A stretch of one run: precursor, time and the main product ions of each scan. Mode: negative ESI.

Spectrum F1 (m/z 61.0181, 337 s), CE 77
strong, over 25%: 61.0182

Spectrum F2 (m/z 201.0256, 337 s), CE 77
weak, up to 5%: 61.9885
medium, 5 to 25%: 157.0364, 201.0268
strong, over 25%: 59.0139

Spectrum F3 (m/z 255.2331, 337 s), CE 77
weak, up to 5%: 79.5746
strong, over 25%: 255.2331

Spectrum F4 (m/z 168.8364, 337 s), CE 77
medium, 5 to 25%: 146.8301, 46.2896, 50.7126, 152.0637, 52.3682
strong, over 25%: 168.8365

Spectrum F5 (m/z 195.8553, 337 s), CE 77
weak, up to 5%: 45.9936, 95.6711
strong, over 25%: 61.9884

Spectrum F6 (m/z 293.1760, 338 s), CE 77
weak, up to 5%: 279.8874, 71.0140, 259.2638, 61.9885, 193.1599, 136.1622, 164.0493, 234.2428
medium, 5 to 25%: 192.1162
strong, over 25%: 221.1551, 236.1058, 220.1469

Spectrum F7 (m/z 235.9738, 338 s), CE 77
medium, 5 to 25%: 52.0402, 207.1770, 153.9280
strong, over 25%: 59.0139

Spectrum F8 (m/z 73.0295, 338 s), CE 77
weak, up to 5%: 67.8619
strong, over 25%: 73.0296

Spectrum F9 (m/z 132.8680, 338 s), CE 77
weak, up to 5%: 123.9290, 63.3128, 88.4790, 97.9259
strong, over 25%: 132.8681

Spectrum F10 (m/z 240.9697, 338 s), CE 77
medium, 5 to 25%: 56.9920, 138.0918, 135.9246
strong, over 25%: 59.0139

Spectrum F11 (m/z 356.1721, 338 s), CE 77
strong, over 25%: 61.9886, 54.3931, 80.6685, 261.0437, 178.2226, 62.2322, 92.3454, 115.7801, 64.6280

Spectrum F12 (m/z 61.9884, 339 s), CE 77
medium, 5 to 25%: 45.9935
strong, over 25%: 61.9885

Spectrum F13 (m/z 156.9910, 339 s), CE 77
medium, 5 to 25%: 150.9755
strong, over 25%: 59.0139

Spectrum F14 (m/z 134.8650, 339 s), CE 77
weak, up to 5%: 52.4912
strong, over 25%: 134.8656

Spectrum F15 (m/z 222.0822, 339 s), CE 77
medium, 5 to 25%: 110.9389, 130.8303, 99.1001, 51.8975
strong, over 25%: 61.9885, 123.9023

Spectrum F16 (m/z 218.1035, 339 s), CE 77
strong, over 25%: 88.0406, 146.0821, 59.0140, 136.1011, 60.0174, 52.0240, 195.9190

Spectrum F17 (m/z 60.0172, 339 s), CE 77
strong, over 25%: 60.0173

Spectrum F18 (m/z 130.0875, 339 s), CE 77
weak, up to 5%: 116.1301
strong, over 25%: 130.0876

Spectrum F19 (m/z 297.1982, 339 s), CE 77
weak, up to 5%: 163.0929
medium, 5 to 25%: 228.2029
strong, over 25%: 137.1046

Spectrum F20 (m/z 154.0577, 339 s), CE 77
medium, 5 to 25%: 115.5098, 130.2247, 71.0529, 87.0317
strong, over 25%: 47.9995

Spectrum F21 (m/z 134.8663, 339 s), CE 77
weak, up to 5%: 53.9993, 99.9263, 128.0453
strong, over 25%: 134.8657

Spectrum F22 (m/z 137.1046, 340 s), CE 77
weak, up to 5%: 90.0956
strong, over 25%: 137.1047

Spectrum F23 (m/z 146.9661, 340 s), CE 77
weak, up to 5%: 45.9935
strong, over 25%: 61.9885

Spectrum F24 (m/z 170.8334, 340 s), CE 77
weak, up to 5%: 54.7824, 59.9899, 82.8600, 61.6265, 103.1625, 53.5861
medium, 5 to 25%: 53.3652
strong, over 25%: 170.8335

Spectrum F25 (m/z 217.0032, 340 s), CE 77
weak, up to 5%: 97.6763
medium, 5 to 25%: 217.0020
strong, over 25%: 59.0139, 174.9928

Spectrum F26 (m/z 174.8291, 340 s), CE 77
medium, 5 to 25%: 109.5414, 52.4588
strong, over 25%: 174.8280

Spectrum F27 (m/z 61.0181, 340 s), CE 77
strong, over 25%: 61.0181

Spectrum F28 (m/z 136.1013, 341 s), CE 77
weak, up to 5%: 53.0877, 123.1961, 49.8627, 76.8331, 99.6026, 55.7225
strong, over 25%: 136.1009

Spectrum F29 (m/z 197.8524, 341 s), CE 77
weak, up to 5%: 45.9935, 73.0247, 58.4299
strong, over 25%: 61.9885

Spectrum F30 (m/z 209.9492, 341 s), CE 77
medium, 5 to 25%: 209.9497, 52.2486, 61.9070
strong, over 25%: 61.9885

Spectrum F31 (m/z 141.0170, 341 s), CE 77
strong, over 25%: 59.0139

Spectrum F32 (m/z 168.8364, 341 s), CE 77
strong, over 25%: 168.8366

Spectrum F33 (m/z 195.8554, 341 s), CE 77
weak, up to 5%: 140.2142, 88.1230, 50.0894, 94.6404, 50.3630, 62.4656, 49.1862, 116.4590
medium, 5 to 25%: 45.9935
strong, over 25%: 61.9885

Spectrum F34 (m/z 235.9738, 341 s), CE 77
medium, 5 to 25%: 192.1169, 66.8663
strong, over 25%: 59.0139

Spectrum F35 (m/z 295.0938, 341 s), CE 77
medium, 5 to 25%: 59.0140, 65.8974, 152.0103, 79.9575, 245.8223
strong, over 25%: 137.1044, 295.0934

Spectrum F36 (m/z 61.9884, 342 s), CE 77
medium, 5 to 25%: 45.9935
strong, over 25%: 61.9885

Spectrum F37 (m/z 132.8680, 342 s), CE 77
weak, up to 5%: 66.8051, 46.2290, 75.1074, 86.6433
strong, over 25%: 132.8680

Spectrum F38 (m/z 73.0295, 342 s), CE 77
medium, 5 to 25%: 67.2395
strong, over 25%: 73.0296

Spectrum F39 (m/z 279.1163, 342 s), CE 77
medium, 5 to 25%: 59.0139, 279.1165, 237.1086, 193.8982
strong, over 25%: 137.1048

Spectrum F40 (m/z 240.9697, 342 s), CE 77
medium, 5 to 25%: 52.8991, 94.8894
strong, over 25%: 59.0140

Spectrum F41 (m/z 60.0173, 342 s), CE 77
strong, over 25%: 60.0173

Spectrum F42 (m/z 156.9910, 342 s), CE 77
medium, 5 to 25%: 141.9140, 78.8836
strong, over 25%: 59.0139

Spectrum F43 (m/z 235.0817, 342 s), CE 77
medium, 5 to 25%: 131.9732, 165.0652
strong, over 25%: 137.1048, 59.0140

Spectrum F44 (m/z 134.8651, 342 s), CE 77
weak, up to 5%: 75.0081, 88.9438, 73.0545, 40.0175
strong, over 25%: 134.8656

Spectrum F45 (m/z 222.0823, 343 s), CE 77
medium, 5 to 25%: 132.0557, 51.9989
strong, over 25%: 61.9885, 123.9021

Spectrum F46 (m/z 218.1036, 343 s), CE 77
medium, 5 to 25%: 218.1044
strong, over 25%: 88.0405, 146.0827, 59.0140, 136.1007, 81.9314

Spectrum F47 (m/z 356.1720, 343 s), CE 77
strong, over 25%: 101.1507, 63.2950, 101.0740, 57.6393, 104.6666, 173.8885

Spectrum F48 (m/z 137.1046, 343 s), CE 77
weak, up to 5%: 136.8629, 137.1264, 137.0768, 137.0684
strong, over 25%: 137.1047

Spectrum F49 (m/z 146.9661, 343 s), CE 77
weak, up to 5%: 45.9935
strong, over 25%: 61.9885

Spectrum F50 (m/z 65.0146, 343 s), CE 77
strong, over 25%: 65.0146

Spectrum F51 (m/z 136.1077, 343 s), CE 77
strong, over 25%: 52.4172, 69.7449, 47.5328, 60.7059, 44.1204

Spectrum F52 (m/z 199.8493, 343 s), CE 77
weak, up to 5%: 199.8513, 74.8040, 96.7023, 78.5835, 45.2174
strong, over 25%: 61.9884

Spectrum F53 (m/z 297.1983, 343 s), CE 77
medium, 5 to 25%: 256.0785, 91.5128, 181.5609, 56.0922, 81.3060
strong, over 25%: 137.1047

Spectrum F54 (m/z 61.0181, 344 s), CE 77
strong, over 25%: 61.0182

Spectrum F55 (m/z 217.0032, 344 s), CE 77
medium, 5 to 25%: 217.0027
strong, over 25%: 59.0139, 174.9927

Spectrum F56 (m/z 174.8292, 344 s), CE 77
medium, 5 to 25%: 121.2461, 58.8357, 119.2722
strong, over 25%: 174.8285

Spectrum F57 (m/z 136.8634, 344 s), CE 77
weak, up to 5%: 136.8631, 137.0763, 137.1269, 137.0830, 137.1310, 137.0685
strong, over 25%: 137.1048

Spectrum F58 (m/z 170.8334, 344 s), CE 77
weak, up to 5%: 48.0211, 162.8486
strong, over 25%: 170.8336

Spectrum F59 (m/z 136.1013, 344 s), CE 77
weak, up to 5%: 94.5125, 47.3874, 40.8500, 93.5840
strong, over 25%: 136.1007

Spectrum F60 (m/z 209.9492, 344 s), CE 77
medium, 5 to 25%: 209.9494, 56.0755, 150.0686
strong, over 25%: 61.9885

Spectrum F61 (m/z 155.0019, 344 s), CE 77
strong, over 25%: 91.6551, 50.5975, 133.9305, 89.7576, 102.7513, 66.5702

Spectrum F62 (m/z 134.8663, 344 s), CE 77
weak, up to 5%: 92.0262, 122.8874, 70.9143, 91.0379
strong, over 25%: 134.8655

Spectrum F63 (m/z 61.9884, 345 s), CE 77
medium, 5 to 25%: 45.9935
strong, over 25%: 61.9885

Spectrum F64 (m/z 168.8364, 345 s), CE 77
medium, 5 to 25%: 74.0211, 85.9115, 161.1605, 50.0452, 95.9081, 42.9835
strong, over 25%: 168.8365

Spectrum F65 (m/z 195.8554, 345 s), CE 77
weak, up to 5%: 195.8555, 156.8180, 137.0946, 80.9299
medium, 5 to 25%: 45.9936
strong, over 25%: 61.9884

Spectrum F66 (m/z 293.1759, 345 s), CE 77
weak, up to 5%: 92.0089
medium, 5 to 25%: 192.1156, 187.1950, 71.0139, 82.9025
strong, over 25%: 221.1544, 236.1060, 220.1472

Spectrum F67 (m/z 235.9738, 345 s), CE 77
medium, 5 to 25%: 191.9846, 184.6151, 74.9720, 57.4796
strong, over 25%: 59.0139

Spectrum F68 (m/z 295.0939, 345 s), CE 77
medium, 5 to 25%: 295.0909, 234.9951
strong, over 25%: 137.1046

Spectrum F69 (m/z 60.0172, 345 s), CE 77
strong, over 25%: 60.0173

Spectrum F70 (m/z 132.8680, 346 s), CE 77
weak, up to 5%: 97.1836, 89.4827, 100.1690, 93.8401, 101.5502, 73.8457
strong, over 25%: 132.8681

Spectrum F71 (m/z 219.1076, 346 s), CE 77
weak, up to 5%: 88.7464, 82.7630, 120.7891, 148.6059, 162.5919
medium, 5 to 25%: 59.0140
strong, over 25%: 137.1048

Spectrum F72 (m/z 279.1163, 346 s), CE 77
medium, 5 to 25%: 111.6660, 208.4261, 148.0698, 50.3724
strong, over 25%: 137.1048

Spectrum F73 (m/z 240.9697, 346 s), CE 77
medium, 5 to 25%: 94.0611, 194.8817, 66.9209, 96.0280
strong, over 25%: 59.0139

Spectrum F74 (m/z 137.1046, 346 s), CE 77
weak, up to 5%: 136.8634, 137.0831, 137.1327, 137.0772
strong, over 25%: 137.1047

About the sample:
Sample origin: Escherichia coli
Mass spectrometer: Thermo Orbitrap Exploris 240
Material: bacterial cell pellet
Time: 2 h
Dose: 4x MIC
Strain: clinical isolate
Data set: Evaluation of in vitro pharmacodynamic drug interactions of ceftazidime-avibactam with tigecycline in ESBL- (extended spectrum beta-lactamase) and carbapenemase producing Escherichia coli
